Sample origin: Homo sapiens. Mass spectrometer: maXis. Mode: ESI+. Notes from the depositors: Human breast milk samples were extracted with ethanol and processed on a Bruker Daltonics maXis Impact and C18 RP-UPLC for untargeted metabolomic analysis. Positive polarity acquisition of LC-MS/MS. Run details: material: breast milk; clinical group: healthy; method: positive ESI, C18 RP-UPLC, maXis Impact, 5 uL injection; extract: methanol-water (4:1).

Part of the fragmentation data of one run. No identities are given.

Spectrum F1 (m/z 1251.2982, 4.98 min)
s > 50 %: 438.2350. m 15–50 %: 183.1467 / 226.1168 / 323.1682 / 436.2572 / 439.2334. w ≤ 15 %: 115.0884 / 511.2879 / 624.3687 / 1060.6251.

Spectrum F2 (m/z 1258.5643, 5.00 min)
s > 50 %: 226.1194. m 15–50 %: 183.1488 / 211.1429 / 323.1731 / 327.1670 / 436.2547 / 511.2883 / 598.2941 / 624.3745 / 1016.0580.

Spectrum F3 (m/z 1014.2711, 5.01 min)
s > 50 %: 183.1496 / 211.1428 / 226.1174. m 15–50 %: 198.1243 / 226.1540 / 323.1710 / 354.1760 / 436.2570 / 624.3702 / 640.3804.

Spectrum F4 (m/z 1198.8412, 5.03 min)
s > 50 %: 183.1497 / 211.1433 / 226.1197 / 327.1661 / 436.2556 / 511.2808 / 624.3696 / 687.3817 / 687.8901. m 15–50 %: 323.1707.

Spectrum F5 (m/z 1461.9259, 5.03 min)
s > 50 %: 226.1174 / 436.2574. m 15–50 %: 323.1708 / 327.1658 / 339.2015 / 408.2577 / 437.2559 / 440.2475 / 511.2879 / 624.3705.

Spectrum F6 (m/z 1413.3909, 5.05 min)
s > 50 %: 226.1182 / 341.1812. m 15–50 %: 323.1689 / 342.1854 / 436.2542 / 624.3705 / 1245.6599 / 1246.6615. w ≤ 15 %: 887.4760 / 905.4899.

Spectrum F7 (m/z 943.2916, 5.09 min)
s > 50 %: 226.1177. m 15–50 %: 183.1500 / 184.1520 / 211.1438 / 323.1705 / 325.1859 / 436.2530 / 453.2455 / 511.2897 / 624.3687.

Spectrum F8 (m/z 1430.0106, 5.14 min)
s > 50 %: 226.1197 / 436.2559. m 15–50 %: 183.1493 / 323.1736 / 327.1693 / 408.2573 / 440.2492 / 511.2846 / 598.3034 / 1016.3343.

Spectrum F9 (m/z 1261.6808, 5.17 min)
s > 50 %: 183.1490 / 211.1436 / 226.1199 / 436.2523. m 15–50 %: 198.1245 / 268.1670 / 327.1646 / 410.2397 / 473.2385 / 1059.6271.

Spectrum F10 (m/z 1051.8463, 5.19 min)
s > 50 %: 183.1490 / 226.1179. m 15–50 %: 169.1329 / 203.1204 / 211.1438 / 354.1750 / 436.2536 / 511.2845 / 624.3679 / 697.3704.

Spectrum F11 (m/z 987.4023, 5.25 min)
s > 50 %: 183.1496 / 226.1189 / 436.2562. m 15–50 %: 197.1289 / 198.1234 / 211.1460 / 323.1718 / 354.1773 / 507.2256 / 583.8386.

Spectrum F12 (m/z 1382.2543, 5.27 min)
s > 50 %: 226.1201 / 268.1656 / 367.2330 / 410.2376 / 566.3279 / 578.3023 / 1167.6123 / 1363.7168 / 1364.7319. m 15–50 %: 465.2112.

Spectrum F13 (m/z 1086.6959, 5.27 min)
s > 50 %: 183.1489 / 211.1457 / 226.1175 / 268.1299 / 286.1396 / 436.2549. m 15–50 %: 198.1239 / 323.1729 / 399.2250 / 511.2905.

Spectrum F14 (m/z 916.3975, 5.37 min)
s > 50 %: 226.1171. m 15–50 %: 101.0714 / 183.1490 / 198.1234 / 211.1487 / 309.1531 / 354.1769 / 507.2227 / 697.3709 / 753.4510.

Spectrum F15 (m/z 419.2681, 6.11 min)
s > 50 %: 247.1221 / 265.1324. m 15–50 %: 229.1098. w ≤ 15 %: 211.1014 / 248.1235 / 266.1349 / 283.1409 / 284.1433 / 288.1492 / 419.2670.

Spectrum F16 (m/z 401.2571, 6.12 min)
s > 50 %: 247.1217 / 265.1325. m 15–50 %: 229.1103. w ≤ 15 %: 211.1019 / 229.0734 / 230.1141 / 248.1246 / 249.1519 / 266.1345 / 283.1407.

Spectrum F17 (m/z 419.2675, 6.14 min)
s > 50 %: 265.1329. m 15–50 %: 229.1096 / 247.1215. w ≤ 15 %: 211.1005 / 248.1227 / 266.1366 / 283.1428 / 284.1482 / 401.2495 / 419.2724.

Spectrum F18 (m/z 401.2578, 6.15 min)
s > 50 %: 265.1308. m 15–50 %: 229.1108 / 247.1199 / 249.1566. w ≤ 15 %: 211.0977 / 212.1060 / 265.0798 / 266.1350 / 283.1403 / 291.1667.

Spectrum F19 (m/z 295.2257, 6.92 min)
s > 50 %: 275.1541. m 15–50 %: 276.1573 / 293.1656. w ≤ 15 %: 91.0517 / 105.0673 / 107.0859 / 109.0615 / 239.1372 / 257.1406 / 277.1850.

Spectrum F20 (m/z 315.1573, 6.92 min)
s > 50 %: 275.1497. m 15–50 %: 257.1456 / 293.1633. w ≤ 15 %: 149.0666 / 219.1681 / 225.0407 / 239.1313 / 258.1494 / 291.1271 / 311.1747.

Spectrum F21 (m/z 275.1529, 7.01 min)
s > 50 %: 275.1522. m 15–50 %: 257.1444. w ≤ 15 %: 146.9936 / 165.0214 / 172.0039 / 233.1026 / 239.1321 / 240.1336 / 241.1430 / 258.1465.

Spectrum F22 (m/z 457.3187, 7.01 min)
s > 50 %: 275.1530. m 15–50 %: 293.1632. w ≤ 15 %: 239.1301 / 240.1327 / 257.1433 / 258.1446 / 276.1620 / 277.1600 / 278.1850 / 311.1743.

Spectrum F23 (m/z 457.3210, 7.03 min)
s > 50 %: 275.1531. m 15–50 %: 257.1425 / 293.1631. w ≤ 15 %: 239.1326 / 240.1388 / 259.1763 / 276.1548 / 277.1815 / 294.1683 / 311.1786.

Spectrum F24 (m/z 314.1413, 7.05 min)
s > 50 %: 275.1515. m 15–50 %: 149.0611 / 257.1489 / 291.1250 / 293.1617. w ≤ 15 %: 171.0403 / 251.0677 / 271.1021 / 276.1577 / 309.1346.

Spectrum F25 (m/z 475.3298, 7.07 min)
s > 50 %: 275.1531 / 293.1616. m 15–50 %: 257.1424. w ≤ 15 %: 128.0225 / 167.0236 / 239.1286 / 276.1574 / 335.1970 / 341.2042 / 473.3427.

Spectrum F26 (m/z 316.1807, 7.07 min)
s > 50 %: 275.1535 / 293.1635. m 15–50 %: 149.0628 / 239.1311 / 257.1418. w ≤ 15 %: 119.0881 / 153.0178 / 269.0834 / 276.1613 / 311.1729.

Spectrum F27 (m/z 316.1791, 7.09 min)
s > 50 %: 275.1548. m 15–50 %: 149.0584 / 239.1318 / 257.1432 / 276.1584 / 293.1648. w ≤ 15 %: 123.1172 / 138.9821 / 167.0586 / 233.1001.

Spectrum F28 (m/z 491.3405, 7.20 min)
s > 50 %: 301.1684. m 15–50 %: 265.1477 / 283.1578. w ≤ 15 %: 191.0404 / 266.1473 / 284.1682 / 303.1641 / 303.1893 / 321.1918 / 322.2406.

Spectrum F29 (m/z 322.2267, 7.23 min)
s > 50 %: 303.1835. m 15–50 %: 131.0009 / 149.0133 / 167.0216 / 223.0495 / 267.1635 / 285.1717 / 304.1858. w ≤ 15 %: 109.1011 / 286.2481.

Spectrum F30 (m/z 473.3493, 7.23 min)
s > 50 %: 223.0497 / 303.1846. m 15–50 %: 149.0103 / 167.0209 / 217.1283 / 285.1747 / 321.1933 / 322.2233 / 359.2084 / 377.2172.

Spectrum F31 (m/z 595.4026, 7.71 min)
s > 50 %: 317.1796 / 335.1888. m 15–50 %: 318.1813 / 336.1938. w ≤ 15 %: 301.2002 / 321.1693 / 335.1402 / 337.1915 / 353.1931 / 354.1986.

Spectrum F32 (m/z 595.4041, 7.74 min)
s > 50 %: 317.1794 / 335.1893. m 15–50 %: 336.1926. w ≤ 15 %: 301.2074 / 318.1825 / 319.2134 / 337.1922 / 353.1980 / 354.1975 / 358.2001.

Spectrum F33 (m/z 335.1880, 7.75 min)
s > 50 %: 317.1786 / 335.1877. m 15–50 %: 197.0092 / 318.1776 / 329.1198. w ≤ 15 %: 131.0043 / 148.9897 / 155.0000 / 168.9782 / 191.0113.

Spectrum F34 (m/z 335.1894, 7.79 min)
s > 50 %: 317.1784 / 335.1905. m 15–50 %: 140.9950 / 165.0047 / 177.0210 / 318.1878. w ≤ 15 %: 130.9994 / 157.0145 / 170.9963 / 176.9848.

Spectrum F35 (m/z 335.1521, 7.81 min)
s > 50 %: 317.1784. m 15–50 %: 131.0011 / 165.0085 / 189.0055 / 190.9993 / 318.1867. w ≤ 15 %: 132.9892 / 140.9839 / 156.9977 / 201.0210.

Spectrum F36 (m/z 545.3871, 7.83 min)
s > 50 %: 317.1778 / 335.1898. m 15–50 %: 318.1777 / 336.1954. w ≤ 15 %: 181.0146 / 335.2678 / 350.9278 / 369.1133 / 371.1637 / 488.6989.

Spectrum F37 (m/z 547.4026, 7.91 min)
s > 50 %: 311.1894 / 329.2004. m 15–50 %: 293.1780 / 312.1916 / 330.2087. w ≤ 15 %: 144.0668 / 204.9575 / 294.1823 / 311.3197 / 331.2331.

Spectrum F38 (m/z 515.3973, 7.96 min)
s > 50 %: 223.0500 / 331.2135 / 350.2579. m 15–50 %: 231.1422 / 295.1951 / 313.2063 / 332.2214 / 350.7596 / 387.2409 / 405.2541.

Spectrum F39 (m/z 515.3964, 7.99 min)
s > 50 %: 331.2151 / 350.2586. m 15–50 %: 95.0876 / 167.0209 / 223.0528 / 231.1394 / 295.1963 / 313.2054 / 313.2715 / 387.2439.

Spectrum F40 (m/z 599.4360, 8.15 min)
s > 50 %: 337.2062. m 15–50 %: 319.1952 / 338.2075 / 355.2144. w ≤ 15 %: 303.2192 / 320.1973 / 321.2286 / 339.2325 / 356.2194 / 359.2137.

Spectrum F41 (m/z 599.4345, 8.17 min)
s > 50 %: 337.2051. m 15–50 %: 319.1962 / 338.2088 / 355.2159. w ≤ 15 %: 123.0442 / 320.1900 / 321.1033 / 321.1967 / 339.2081 / 356.2222.

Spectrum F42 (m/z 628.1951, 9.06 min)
s > 50 %: 223.0640 / 285.0125 / 299.0617 / 355.0717. m 15–50 %: 167.0589 / 225.0431 / 356.0711 / 357.0693 / 359.0292. w ≤ 15 %: 281.0531.

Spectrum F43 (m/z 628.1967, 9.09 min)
s > 50 %: 355.0745. m 15–50 %: 223.0631 / 225.0478 / 281.0540 / 285.0103 / 299.0623 / 300.0656 / 301.0618 / 356.0778 / 357.0711.

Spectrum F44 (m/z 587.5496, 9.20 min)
s > 50 %: 587.5547. w ≤ 15 %: 234.1546 / 260.7048 / 368.7057.

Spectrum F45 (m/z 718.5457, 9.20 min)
s > 50 %: 575.5039 / 577.5201. m 15–50 %: 117.0939 / 184.0738 / 447.2947 / 576.5068. w ≤ 15 %: 115.0750 / 240.2477 / 389.2540 / 578.5370.

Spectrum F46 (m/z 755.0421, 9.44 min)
s > 50 %: 184.0729. w ≤ 15 %: 175.1329 / 233.1733 / 371.2419 / 387.2383 / 447.2952 / 505.3333 / 506.3449 / 563.3702 / 737.5134.

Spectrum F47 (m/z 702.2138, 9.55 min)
s > 50 %: 299.0625 / 355.0711. m 15–50 %: 184.0733 / 223.0645 / 225.0442 / 285.0107 / 356.0721 / 359.0280 / 360.0290 / 429.0895.

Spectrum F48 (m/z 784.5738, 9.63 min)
s > 50 %: 184.0732. m 15–50 %: 563.3842. w ≤ 15 %: 175.1326 / 331.2093 / 389.2493 / 505.3387 / 603.5347 / 621.4176 / 679.4791 / 784.5729.

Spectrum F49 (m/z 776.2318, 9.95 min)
s > 50 %: 299.0620 / 355.0706 / 359.0292. m 15–50 %: 223.0629 / 225.0449 / 300.0602 / 356.0716 / 357.0686 / 371.1022 / 429.0870.

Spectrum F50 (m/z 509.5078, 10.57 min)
s > 50 %: 254.2485. m 15–50 %: 282.2805 / 381.7986. w ≤ 15 %: 203.0203 / 253.2651 / 299.3081 / 310.3118 / 318.8048 / 453.7883 / 471.7974.
